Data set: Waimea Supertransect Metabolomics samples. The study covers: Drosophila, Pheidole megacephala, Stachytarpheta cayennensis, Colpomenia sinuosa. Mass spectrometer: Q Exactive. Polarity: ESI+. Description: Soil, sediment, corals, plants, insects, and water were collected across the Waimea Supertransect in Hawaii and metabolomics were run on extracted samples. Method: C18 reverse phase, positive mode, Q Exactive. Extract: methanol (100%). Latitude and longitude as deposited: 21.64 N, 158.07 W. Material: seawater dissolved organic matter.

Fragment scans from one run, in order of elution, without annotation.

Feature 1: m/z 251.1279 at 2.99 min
"m/e","I"
"93.0706","11"
"105.0704","14"
"109.0653","12"
"119.0861","11"
"131.0856","14"
"133.1016","11"
"145.1013","12"
"149.0964","10"
"159.0806","14"
"161.0966","12"
"163.0754","15"
"173.0965","11"
"177.0901","12"
"191.1064","15"
"205.0846","17"
"205.1227","11"
"206.1182","10"
"215.1077","10"
"233.0442","15"
"233.1319","12"
"234.1127","20"
"251.1268","100"

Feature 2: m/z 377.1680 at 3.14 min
"m/e","I"
"93.0706","32"
"95.0497","49"
"95.0861","34"
"105.0705","36"
"109.0652","40"
"119.0862","39"
"121.0653","32"
"135.0806","36"
"157.1014","31"
"161.0966","31"
"213.1270","36"
"225.1283","32"
"253.1228","34"
"313.1465","44"
"324.1185","37"
"331.1205","51"
"331.1598","36"
"341.1418","40"
"342.1291","49"
"359.1165","47"
"359.1573","100"
"360.1481","32"

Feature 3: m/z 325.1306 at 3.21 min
"m/e","I"
"81.0706","46"
"99.0811","70"
"103.0395","100"
"105.0704","34"
"119.0859","42"
"143.1063","36"
"145.1011","45"
"161.0960","44"
"173.0965","47"
"187.1120","38"
"191.1064","36"
"201.0913","46"
"215.1067","52"
"219.1010","46"
"243.1011","43"
"261.1108","80"
"279.1243","43"
"289.1080","45"
"307.1204","78"
"307.1587","34"
"308.1141","42"
"325.1292","87"

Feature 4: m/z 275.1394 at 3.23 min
"m/e","I"
"81.0707","14"
"85.0655","34"
"93.0706","23"
"99.0447","17"
"105.0702","16"
"107.0862","17"
"111.0268","15"
"118.0868","14"
"119.0862","14"
"122.0603","24"
"123.1173","15"
"139.0758","17"
"157.1015","15"
"159.1172","23"
"161.0962","15"
"169.1228","20"
"188.1070","15"
"204.1387","20"
"230.1176","37"
"232.1344","14"
"257.1253","19"
"275.1382","100"

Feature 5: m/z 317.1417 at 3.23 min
"m/e","I"
"81.0705","52"
"83.0500","59"
"93.0703","78"
"95.0499","52"
"95.0861","48"
"105.0704","47"
"107.0859","70"
"109.0651","71"
"119.0859","72"
"121.1014","63"
"123.0811","50"
"133.1016","76"
"135.0806","61"
"143.0860","50"
"145.1009","61"
"147.0811","50"
"149.0963","58"
"161.0964","68"
"189.0910","69"
"207.1020","55"
"235.0971","47"
"299.1323","100"

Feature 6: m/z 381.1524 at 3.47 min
"m/e","I"
"95.0498","33"
"99.0446","53"
"157.1015","38"
"171.1168","34"
"215.1071","37"
"229.1228","39"
"243.1377","40"
"253.1224","41"
"255.1398","35"
"257.1176","56"
"271.1348","54"
"289.1458","36"
"299.1294","77"
"299.1656","34"
"317.1407","100"
"327.1241","34"
"335.1516","53"
"345.1351","72"
"345.1719","51"
"363.1432","81"
"363.1905","37"
"381.1497","88"

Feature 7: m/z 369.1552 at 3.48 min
"m/e","I"
"147.0809","37"
"157.1011","40"
"159.1171","37"
"161.0965","44"
"173.0962","37"
"199.1124","36"
"213.1281","38"
"217.1232","45"
"241.1230","38"
"245.1176","52"
"259.1341","81"
"269.1176","45"
"273.1118","36"
"277.1441","38"
"287.1291","83"
"287.1648","37"
"305.1387","100"
"315.1234","52"
"333.1338","77"
"334.1347","48"
"351.1452","71"
"352.1432","43"

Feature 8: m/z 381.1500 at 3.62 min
"m/e","I"
"107.0862","37"
"119.0859","41"
"135.0806","36"
"173.0962","41"
"211.1114","37"
"215.1069","40"
"229.1222","45"
"243.1390","48"
"257.1187","39"
"271.1345","56"
"289.1450","45"
"299.1298","61"
"299.1659","37"
"317.1401","100"
"317.1762","44"
"335.1516","40"
"345.1335","57"
"345.1652","44"
"363.1423","78"
"363.1836","55"
"364.1407","37"
"381.1542","64"

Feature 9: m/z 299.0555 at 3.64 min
"m/e","I"
"88.0222","33"
"107.0859","2"
"111.0267","3"
"137.0202","3"
"184.1031","3"
"185.1109","100"
"218.0909","16"
"219.0986","13"
"235.0941","5"
"263.1284","2"
"299.0557","14"

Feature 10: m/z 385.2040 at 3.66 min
"m/e","I"
"81.0706","43"
"85.0655","39"
"89.0604","44"
"93.0705","86"
"95.0498","43"
"95.0862","49"
"105.0704","46"
"107.0861","52"
"109.0652","48"
"111.0266","38"
"119.0858","45"
"121.1015","54"
"125.0423","61"
"131.0857","40"
"133.1016","76"
"157.1011","51"
"159.1170","53"
"209.0995","39"
"245.1198","44"
"285.1512","51"
"367.1933","49"
"385.2055","100"

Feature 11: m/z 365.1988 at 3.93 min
"m/e","I"
"95.0497","21"
"99.0446","50"
"105.0702","22"
"107.0860","23"
"109.0653","20"
"119.0860","22"
"121.1018","18"
"133.1012","18"
"157.1017","20"
"159.1171","18"
"171.1168","22"
"199.1124","21"
"255.1381","24"
"283.1707","20"
"301.1448","34"
"301.1812","23"
"319.1559","23"
"329.1397","25"
"329.1765","31"
"347.1501","32"
"347.1878","34"
"365.1962","100"

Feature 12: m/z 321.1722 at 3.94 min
"m/e","I"
"93.0704","16"
"107.0859","20"
"109.0650","15"
"119.0859","19"
"133.1016","19"
"145.1015","19"
"157.1016","19"
"159.1172","18"
"171.1172","19"
"173.0964","16"
"173.1325","16"
"201.1267","16"
"229.1229","17"
"243.1380","18"
"257.1537","27"
"261.1482","18"
"275.1292","16"
"275.1626","15"
"285.1492","31"
"303.1226","17"
"303.1599","42"
"321.1697","100"

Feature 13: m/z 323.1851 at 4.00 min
"m/e","I"
"81.0706","12"
"93.0705","13"
"107.0862","14"
"109.0654","14"
"119.0859","12"
"121.1016","13"
"133.1014","12"
"145.1012","14"
"151.0757","12"
"159.1173","13"
"175.1123","12"
"213.1278","14"
"217.1220","12"
"231.1383","14"
"235.1328","32"
"259.1323","18"
"259.1696","12"
"277.1439","16"
"287.1649","26"
"305.1391","21"
"305.1753","23"
"323.1843","100"

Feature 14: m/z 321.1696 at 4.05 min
"m/e","I"
"105.0704","8"
"107.0859","10"
"109.0653","11"
"119.0862","10"
"121.1015","9"
"131.0857","9"
"133.1014","12"
"135.0804","11"
"143.0861","8"
"145.1013","10"
"157.1011","9"
"159.1170","11"
"171.1167","8"
"175.1115","8"
"243.1389","9"
"257.1543","16"
"261.1489","21"
"263.1262","9"
"275.1646","11"
"285.1491","14"
"303.1594","30"
"321.1685","100"

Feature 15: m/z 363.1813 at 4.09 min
"m/e","I"
"81.0706","55"
"83.0499","16"
"93.0705","19"
"95.0861","17"
"105.0704","19"
"107.0860","20"
"109.0653","16"
"119.0860","18"
"133.1016","19"
"135.0806","19"
"143.0854","17"
"157.1016","19"
"159.1169","19"
"171.1171","17"
"257.1542","18"
"271.1700","21"
"285.1489","16"
"299.1649","32"
"317.1757","22"
"327.1595","30"
"345.1708","47"
"363.1790","100"

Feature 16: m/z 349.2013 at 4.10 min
"m/e","I"
"81.0705","28"
"93.0706","36"
"95.0862","30"
"105.0705","32"
"107.0859","31"
"119.0860","35"
"121.1015","29"
"123.0809","28"
"133.1018","36"
"145.1012","52"
"157.1012","36"
"159.1173","31"
"163.1118","39"
"243.1383","28"
"257.1543","28"
"285.1493","56"
"303.1599","40"
"313.1440","36"
"313.1802","35"
"331.1541","59"
"331.1913","44"
"349.1999","100"

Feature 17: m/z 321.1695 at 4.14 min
"m/e","I"
"93.0704","15"
"95.0863","16"
"105.0703","16"
"109.0655","14"
"119.0861","20"
"131.0859","15"
"133.1016","23"
"135.0808","15"
"145.1017","15"
"157.1014","17"
"159.1171","18"
"171.1170","18"
"215.1439","15"
"229.1234","14"
"243.1381","17"
"257.1544","37"
"275.1647","20"
"285.1492","25"
"285.1859","14"
"303.1232","14"
"303.1600","42"
"321.1691","100"

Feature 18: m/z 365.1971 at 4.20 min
"m/e","I"
"81.0707","13"
"93.0704","15"
"95.0861","14"
"99.0447","14"
"105.0704","13"
"109.0652","13"
"119.0861","15"
"121.1017","13"
"133.1013","17"
"145.1013","17"
"157.1014","18"
"159.1169","17"
"175.1119","15"
"187.1117","13"
"209.0791","16"
"283.1700","15"
"301.1443","15"
"301.1798","13"
"329.1755","23"
"347.1486","16"
"347.1853","24"
"365.1951","100"

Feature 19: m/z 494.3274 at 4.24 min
"m/e","I"
"86.0952","20"
"86.1010","6"
"227.1436","2"
"267.1732","2"
"391.2271","15"
"409.2378","100"
"494.3284","12"

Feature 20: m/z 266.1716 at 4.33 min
"m/e","I"
"95.0493","1"
"121.0647","1"
"137.0600","1"
"149.0594","1"
"161.0595","1"
"161.0964","1"
"175.0758","3"
"175.1119","1"
"187.0750","1"
"189.0912","21"
"203.1068","5"
"213.0913","4"
"221.0811","1"
"231.1017","16"
"231.1343","1"
"248.1644","1"
"249.1122","7"
"249.1488","1"
"266.1719","100"

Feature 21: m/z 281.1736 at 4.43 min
"m/e","I"
"93.0704","24"
"95.0861","21"
"105.0705","24"
"107.0861","30"
"109.0651","19"
"119.0859","23"
"121.1018","20"
"125.0964","27"
"133.1017","17"
"135.0806","21"
"145.1015","34"
"159.1168","17"
"161.0964","19"
"163.1118","33"
"185.1327","25"
"191.1068","100"
"203.1070","18"
"203.1438","26"
"231.1386","32"
"249.1486","56"
"263.1656","27"
"281.1735","61"

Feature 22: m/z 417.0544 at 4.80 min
"m/e","I"
"81.0704","3"
"93.0316","5"
"93.0706","3"
"95.0859","2"
"99.0446","6"
"107.0857","3"
"119.0855","3"
"121.1011","2"
"133.1015","3"
"145.1010","2"
"149.0958","2"
"150.0652","8"
"163.0731","31"
"171.1166","2"
"173.0961","2"
"191.1050","5"
"231.1368","5"
"245.1515","11"
"247.1303","8"
"289.1412","86"
"290.1487","3"
"417.0537","100"

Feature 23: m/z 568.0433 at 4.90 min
"m/e","I"
"81.0707","70"
"85.0655","45"
"93.0706","66"
"97.0658","36"
"99.0448","100"
"107.0860","95"
"119.0860","52"
"121.1021","63"
"123.0805","41"
"131.0859","54"
"133.1016","61"
"149.0967","43"
"151.1122","45"
"154.1227","93"
"171.1497","98"
"191.1067","42"
"193.0853","41"
"199.1118","37"
"205.1224","35"
"217.1225","36"
"225.1960","64"
"510.3079","52"

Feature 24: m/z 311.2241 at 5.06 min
"m/e","I"
"81.0706","3"
"93.0704","3"
"95.0861","3"
"103.0760","2"
"107.0862","3"
"109.1014","3"
"111.0444","5"
"111.0810","2"
"119.0858","3"
"133.1013","3"
"153.0548","9"
"159.1170","2"
"163.1115","3"
"181.0498","4"
"181.1225","3"
"191.1069","5"
"209.1175","100"
"237.1123","81"
"255.1230","15"
"275.2006","4"
"293.1748","7"
"293.2107","3"

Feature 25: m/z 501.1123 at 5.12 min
"m/e","I"
"81.0706","3"
"85.0654","3"
"93.0706","2"
"95.0863","2"
"99.0447","4"
"109.0654","3"
"119.0859","2"
"121.1014","3"
"131.0853","2"
"133.1012","2"
"135.0802","2"
"149.0969","2"
"150.0658","5"
"163.0731","28"
"191.1053","3"
"233.1163","2"
"234.1244","3"
"247.1307","35"
"315.1933","3"
"329.2086","17"
"373.1990","77"
"501.1114","100"

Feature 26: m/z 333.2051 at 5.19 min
"m/e","I"
"81.0706","9"
"85.0657","8"
"93.0705","12"
"98.9848","11"
"99.0447","7"
"105.0704","8"
"107.0863","7"
"109.0654","8"
"109.1018","9"
"119.0861","11"
"121.1012","9"
"133.1018","9"
"145.1018","11"
"149.0967","9"
"159.1176","6"
"173.1335","7"
"197.1331","6"
"205.1229","7"
"287.2010","6"
"297.1852","7"
"315.1950","11"
"333.2045","100"

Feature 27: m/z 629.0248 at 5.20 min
"m/e","I"
"93.0320","3"
"95.0862","3"
"99.0447","6"
"107.0863","2"
"109.0652","3"
"135.0814","2"
"145.1011","2"
"149.0963","3"
"150.0659","4"
"163.0733","12"
"205.1208","3"
"233.1154","6"
"247.1308","13"
"315.1942","3"
"317.1740","3"
"329.2098","14"
"331.1902","3"
"355.1883","4"
"373.1991","82"
"501.1116","100"
"625.2690","2"
"629.0231","9"

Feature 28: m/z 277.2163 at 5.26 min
"m/e","I"
"79.0550","42"
"81.0707","51"
"87.0447","44"
"89.0603","23"
"91.0549","32"
"93.0705","100"
"95.0862","35"
"103.0395","70"
"105.0705","73"
"107.0860","89"
"119.0860","37"
"121.1015","57"
"131.0858","82"
"133.1015","36"
"135.1170","47"
"145.1013","24"
"147.1168","31"
"149.0236","77"
"149.0963","48"
"149.1327","24"
"259.1696","29"
"277.2151","85"

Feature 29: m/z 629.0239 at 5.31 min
"m/e","I"
"93.0316","3"
"99.0447","6"
"150.0656","6"
"163.0731","14"
"177.0892","3"
"205.1210","3"
"233.1152","7"
"247.1307","16"
"248.1381","2"
"315.1949","3"
"329.2093","15"
"355.1890","4"
"373.1989","100"
"501.1115","92"
"629.0249","15"

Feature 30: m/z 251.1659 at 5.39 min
"m/e","I"
"95.0485","2"
"139.0392","17"
"149.0422","5"
"163.0578","6"
"177.0732","7"
"177.0906","2"
"191.0895","3"
"195.1019","91"
"233.1552","3"
"251.1660","100"

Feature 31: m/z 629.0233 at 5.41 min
"m/e","I"
"93.0706","4"
"99.0449","3"
"99.0812","3"
"107.0861","3"
"121.0650","3"
"123.0806","4"
"133.1017","3"
"135.0807","5"
"149.0967","5"
"159.1172","4"
"167.1071","3"
"175.1124","3"
"177.0899","3"
"207.0999","7"
"215.1434","3"
"233.1157","8"
"247.1307","7"
"315.1966","6"
"329.2094","9"
"373.1990","66"
"501.1112","100"
"629.0244","18"

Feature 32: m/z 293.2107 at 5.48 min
"m/e","I"
"81.0705","17"
"85.0655","14"
"93.0707","12"
"95.0499","27"
"95.0861","16"
"105.0703","12"
"107.0859","13"
"109.0653","10"
"109.1016","11"
"119.0858","16"
"121.1014","14"
"123.0807","11"
"131.0857","10"
"133.1017","10"
"137.0962","11"
"149.0964","12"
"151.1120","100"
"163.1121","12"
"223.1338","10"
"257.1900","12"
"275.2012","29"
"293.2076","63"

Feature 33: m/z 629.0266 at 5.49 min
"m/e","I"
"99.0446","3"
"107.0861","3"
"109.0655","3"
"121.1015","3"
"133.1020","3"
"135.0809","5"
"149.0964","3"
"151.0735","3"
"159.1172","3"
"163.0737","5"
"173.1327","3"
"191.1057","7"
"207.0999","13"
"233.1157","5"
"247.1310","3"
"315.1949","3"
"317.1737","3"
"329.2101","10"
"355.1892","3"
"373.1990","63"
"501.1115","100"
"629.0241","34"

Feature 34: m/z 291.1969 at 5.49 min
"m/e","I"
"79.0550","29"
"81.0706","21"
"85.0654","41"
"93.0704","33"
"95.0496","26"
"95.0860","32"
"105.0706","24"
"107.0861","42"
"109.0653","23"
"109.1018","20"
"119.0861","37"
"121.0653","20"
"121.1014","25"
"131.0859","23"
"135.0808","30"
"147.0809","24"
"157.1018","19"
"163.1119","22"
"207.1378","25"
"245.1896","33"
"273.1853","89"
"291.1994","100"

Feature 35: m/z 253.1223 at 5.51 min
"m/e","I"
"81.0706","4"
"93.0706","4"
"95.0862","4"
"105.0341","6"
"107.0860","4"
"109.1016","4"
"119.0861","5"
"133.1015","4"
"135.1172","3"
"147.1173","3"
"175.0756","86"
"175.1478","3"
"178.0777","3"
"179.1070","8"
"193.1016","3"
"203.1796","3"
"207.0807","10"
"211.0941","4"
"220.0880","4"
"235.1120","100"
"235.1657","3"
"253.1219","57"

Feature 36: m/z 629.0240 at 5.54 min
"m/e","I"
"99.0451","3"
"107.0864","4"
"121.0658","4"
"123.0811","3"
"135.0813","5"
"149.0970","5"
"165.1286","3"
"175.1129","3"
"177.0893","3"
"191.1044","6"
"197.1340","3"
"207.0999","12"
"233.1149","7"
"233.1549","4"
"247.1303","3"
"315.1975","4"
"317.1746","3"
"329.2083","10"
"333.2071","3"
"373.1990","69"
"501.1116","100"
"629.0248","27"

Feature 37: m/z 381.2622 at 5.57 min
"m/e","I"
"81.0707","2"
"83.0863","5"
"91.0548","2"
"93.0706","5"
"95.0862","4"
"107.0860","4"
"109.0653","2"
"109.1015","3"
"119.0863","2"
"121.0655","2"
"121.1015","2"
"131.0858","2"
"133.1017","3"
"149.1330","1"
"161.0968","2"
"197.1332","2"
"251.0487","3"
"281.0023","2"
"318.2086","2"
"332.1579","2"
"333.2412","2"
"381.2617","100"

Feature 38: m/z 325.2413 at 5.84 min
"m/e","I"
"81.0706","3"
"93.0704","2"
"95.0497","3"
"95.0861","2"
"99.0810","8"
"107.0861","2"
"109.0652","3"
"125.0964","2"
"131.1069","15"
"147.1169","2"
"165.1276","100"
"173.1327","3"
"191.1432","5"
"213.0888","10"
"275.2005","3"
"289.2164","5"
"307.2271","18"

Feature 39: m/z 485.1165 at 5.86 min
"m/e","I"
"93.0317","5"
"150.0652","8"
"163.0731","18"
"232.1443","3"
"313.2136","17"
"357.2038","100"
"485.1166","99"

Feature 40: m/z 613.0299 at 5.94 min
"m/e","I"
"148.0863","5"
"159.8995","5"
"233.1150","8"
"277.8691","5"
"311.0674","4"
"313.2131","10"
"357.2039","66"
"417.4053","5"
"485.1163","100"

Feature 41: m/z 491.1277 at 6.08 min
"m/e","I"
"85.0655","29"
"107.0861","3"
"109.0652","4"
"121.1015","2"
"125.0965","3"
"131.0856","2"
"149.0963","4"
"163.0732","3"
"167.1069","6"
"189.0888","6"
"197.1152","6"
"225.1104","4"
"363.2145","100"
"491.1277","15"

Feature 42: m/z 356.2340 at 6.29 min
"m/e","I"
"81.0706","4"
"95.0861","2"
"107.0861","5"
"109.0654","2"
"149.0964","4"
"165.1275","2"
"167.1069","45"
"185.1173","3"
"289.2162","11"
"320.2564","100"
"321.2427","5"
"356.2320","7"

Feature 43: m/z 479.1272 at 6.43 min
"m/e","I"
"85.0655","8"
"107.0859","3"
"109.0655","3"
"149.0960","3"
"167.1074","3"
"185.1151","11"
"213.1104","6"
"333.2067","2"
"351.2145","100"
"479.1275","20"

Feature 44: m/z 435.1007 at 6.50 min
"m/e","I"
"85.0655","21"
"107.0865","4"
"109.0658","4"
"121.1020","2"
"125.0966","2"
"131.0864","2"
"149.0967","3"
"167.1075","4"
"307.1883","100"
"435.1003","16"

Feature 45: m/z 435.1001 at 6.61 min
"m/e","I"
"85.0655","22"
"107.0861","4"
"109.0653","4"
"123.0808","3"
"125.0964","2"
"149.0962","3"
"163.0730","3"
"167.1068","5"
"169.0836","3"
"251.1623","2"
"307.1882","100"
"435.1007","24"

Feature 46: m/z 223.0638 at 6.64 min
"m/e","I"
"87.9758","11"
"93.0703","25"
"107.0860","12"
"121.0657","14"
"121.1019","17"
"135.1171","15"
"140.9616","20"
"147.1178","19"
"149.0244","36"
"153.0900","11"
"163.1123","17"
"184.8385","11"
"209.0114","27"
"223.0647","100"

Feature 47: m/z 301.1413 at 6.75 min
"m/e","I"
"81.0707","5"
"85.1009","3"
"86.0972","4"
"95.0863","6"
"116.0345","4"
"138.1370","3"
"155.0855","3"
"157.1016","4"
"199.1491","4"
"213.1624","3"
"241.1589","5"
"241.1948","4"
"245.0784","6"
"283.2068","8"
"284.2227","11"
"301.1412","100"

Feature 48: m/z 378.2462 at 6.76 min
"m/e","I"
"85.0653","2"
"93.0703","2"
"97.1018","3"
"111.0080","4"
"125.0965","5"
"129.0185","100"
"139.0028","5"
"157.0133","6"
"173.1326","2"
"185.0811","60"
"189.1123","3"
"191.1437","2"
"203.1283","3"
"259.1544","12"
"275.2008","8"
"293.2103","3"
"307.2275","2"

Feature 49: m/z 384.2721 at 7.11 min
"m/e","I"
"85.0654","3"
"93.0705","2"
"137.0598","2"
"179.1077","4"
"205.1227","4"
"219.1382","100"
"303.1964","17"
"335.2224","15"
"348.2878","2"

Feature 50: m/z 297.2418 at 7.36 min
"m/e","I"
"80.9487","2"
"81.0707","4"
"83.0865","1"
"91.0549","3"
"93.0704","4"
"95.0864","2"
"99.0444","1"
"105.0706","3"
"107.0860","7"
"109.0654","2"
"109.1017","14"
"111.1173","17"
"121.1015","1"
"123.1173","5"
"133.1014","21"
"135.1173","3"
"149.1331","1"
"151.1121","28"
"169.1225","11"
"187.1332","5"
"247.2426","1"
"297.2415","100"

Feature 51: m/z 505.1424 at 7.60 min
"m/e","I"
"85.0654","22"
"107.0862","2"
"109.0651","3"
"121.1016","3"
"125.0965","3"
"139.1122","3"
"149.0964","4"
"163.0732","2"
"167.1068","5"
"239.1250","5"
"377.2301","100"
"505.1411","11"

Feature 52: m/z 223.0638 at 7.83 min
"m/e","I"
"89.9754","28"
"140.9621","42"
"149.0239","61"
"163.1119","49"
"195.1178","44"
"215.8529","35"
"223.0643","100"

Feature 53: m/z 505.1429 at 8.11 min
"m/e","I"
"85.0656","14"
"107.0860","3"
"109.0656","2"
"125.0968","3"
"149.0965","3"
"163.0735","3"
"167.1072","2"
"171.1380","29"
"184.8892","2"
"239.1262","4"
"309.3222","2"
"377.2302","100"
"505.1425","33"

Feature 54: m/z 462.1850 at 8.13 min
"m/e","I"
"81.0709","3"
"83.0866","4"
"95.0864","3"
"97.1022","4"
"109.1021","2"
"280.2637","14"
"312.2904","24"
"320.2562","78"
"334.2721","100"

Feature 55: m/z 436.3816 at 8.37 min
"m/e","I"
"95.0862","4"
"109.1017","18"
"111.1173","3"
"119.0858","3"
"136.1124","3"
"137.0963","5"
"154.1228","94"
"172.1334","100"
"418.3685","3"

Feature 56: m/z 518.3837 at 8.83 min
"m/e","I"
"122.0580","11"
"123.0662","10"
"136.0738","34"
"149.0572","50"
"150.0892","12"
"166.0843","9"
"192.1360","43"
"205.0840","88"
"218.1499","7"
"222.1480","11"
"246.1834","47"
"260.1992","12"
"288.9401","7"
"332.2566","20"
"345.2998","60"
"348.2531","13"
"374.3023","12"
"375.3138","12"
"470.3610","9"
"486.3561","100"
"500.3740","16"
"518.3844","76"

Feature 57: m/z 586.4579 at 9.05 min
"m/e","I"
"131.0862","3"
"305.1837","33"
"308.2809","2"
"309.3324","2"
"414.4932","2"
"458.3613","100"
"501.3668","5"
"586.4567","100"

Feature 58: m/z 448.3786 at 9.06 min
"m/e","I"
"81.0705","7"
"85.0656","16"
"91.0549","4"
"93.0705","5"
"98.0967","4"
"107.0861","9"
"108.0814","5"
"111.1171","5"
"119.0859","10"
"121.1016","6"
"123.0810","5"
"131.0859","9"
"148.1123","15"
"149.0962","30"
"166.1227","42"
"167.1071","12"
"168.1380","4"
"184.8893","6"
"282.2795","4"
"309.3172","4"
"416.3521","5"
"448.3770","100"

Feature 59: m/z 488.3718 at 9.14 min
"m/e","I"
"80.9485","4"
"90.9773","7"
"109.1018","2"
"158.9648","4"
"174.0898","2"
"192.0998","16"
"207.0788","13"
"207.0986","3"
"216.9230","5"
"226.9529","2"
"241.7977","2"
"309.2790","2"
"309.3116","3"
"309.3411","3"
"456.3451","78"
"470.3568","2"
"488.3721","100"

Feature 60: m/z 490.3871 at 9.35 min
"m/e","I"
"79.8829","3"
"80.0560","3"
"81.0629","3"
"90.9770","4"
"158.9648","5"
"194.1145","5"
"209.1154","31"
"218.9198","4"
"354.8922","4"
"458.3605","58"
"464.8350","4"
"490.3869","100"
